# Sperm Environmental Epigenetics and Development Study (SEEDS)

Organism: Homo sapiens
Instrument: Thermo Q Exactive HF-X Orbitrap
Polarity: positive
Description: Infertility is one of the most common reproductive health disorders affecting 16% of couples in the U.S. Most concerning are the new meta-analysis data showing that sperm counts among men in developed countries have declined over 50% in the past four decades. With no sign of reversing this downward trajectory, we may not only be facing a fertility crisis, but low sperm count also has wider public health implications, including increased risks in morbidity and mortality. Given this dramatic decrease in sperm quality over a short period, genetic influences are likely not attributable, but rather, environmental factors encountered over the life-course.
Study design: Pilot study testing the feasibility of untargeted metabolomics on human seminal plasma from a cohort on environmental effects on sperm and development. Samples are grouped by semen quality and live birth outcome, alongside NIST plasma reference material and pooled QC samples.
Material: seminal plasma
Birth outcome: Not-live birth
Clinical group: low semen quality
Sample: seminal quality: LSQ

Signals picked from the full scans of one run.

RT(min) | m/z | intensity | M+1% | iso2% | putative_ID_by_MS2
4.37 | 409.5544 | 8.5e8 | 61 | - |
4.37 | 337.5293 | 2.5e8 | 55 | - |
4.37 | 505.7908 | 6.1e7 | 50 | - |
4.37 | 463.5721 | 3.1e7 | 70 | - |
4.39 | 462.4814 | 5.5e7 | - | - |
4.39 | 462.7321 | 5.4e7 | - | - |
4.44 | 549.2507 | 1.7e8 | - | - |
4.44 | 469.2295 | 1.3e8 | - | - |
4.44 | 469.5637 | 5.5e7 | - | - |
4.44 | 702.8394 | 4.8e7 | 70 | - |
4.46 | 205.0972 | 3.3e8 | 12 | - |
4.46 | 188.0707 | 3.2e8 | 11 | - |
4.46 | 520.0146 | 1.0e8 | - | - |
4.46 | 519.7640 | 9.0e7 | 62 | - |
4.46 | 416.2127 | 4.3e7 | - | - |
4.46 | 416.0123 | 4.3e7 | - | - |
4.49 | 384.1148 | 9.3e7 | - | - | S-N6-succinyladenosine, C14H17N5O8 [M+H]+
4.49 | 252.0726 | 5.4e7 | - | - | C9H10N5O4+
4.51 | 552.5041 | 4.9e8 | - | - |
4.51 | 552.2537 | 4.2e8 | 72 | - |
4.51 | 668.3052 | 3.3e8 | 64 | - |
4.51 | 736.0023 | 1.1e8 | 118 | - |
4.51 | 442.2045 | 9.0e7 | - | - |
4.58 | 157.0836 | 1.9e8 | 6 | - |
4.60 | 116.0707 | 6.2e7 | - | - |
4.62 | 432.2090 | 5.0e8 | 18 | 3 | C17H30N5O8+
4.62 | 235.5815 | 4.5e7 | - | - |
4.62 | 454.1909 | 3.1e7 | - | - | C17H29N5NaO8+
4.67 | 164.9846 | 2.8e7 | - | - |
4.67 | 116.9860 | 2.7e7 | - | - |
4.69 | 229.1547 | 6.3e8 | 12 | 1 |
4.69 | 445.2168 | 9.7e7 | - | - |
4.72 | 452.5809 | 1.5e8 | 72 | - |
4.72 | 116.0707 | 6.3e7 | 5 | - |
4.74 | 251.1366 | 3.3e7 | 12 | - |
4.76 | 517.2507 | 5.6e8 | - | - |
4.76 | 517.0003 | 5.4e8 | 66 | - |
4.76 | 517.7515 | 1.7e8 | - | - |
4.76 | 688.9976 | 1.2e8 | 104 | - |
4.76 | 413.8012 | 9.6e7 | - | - |
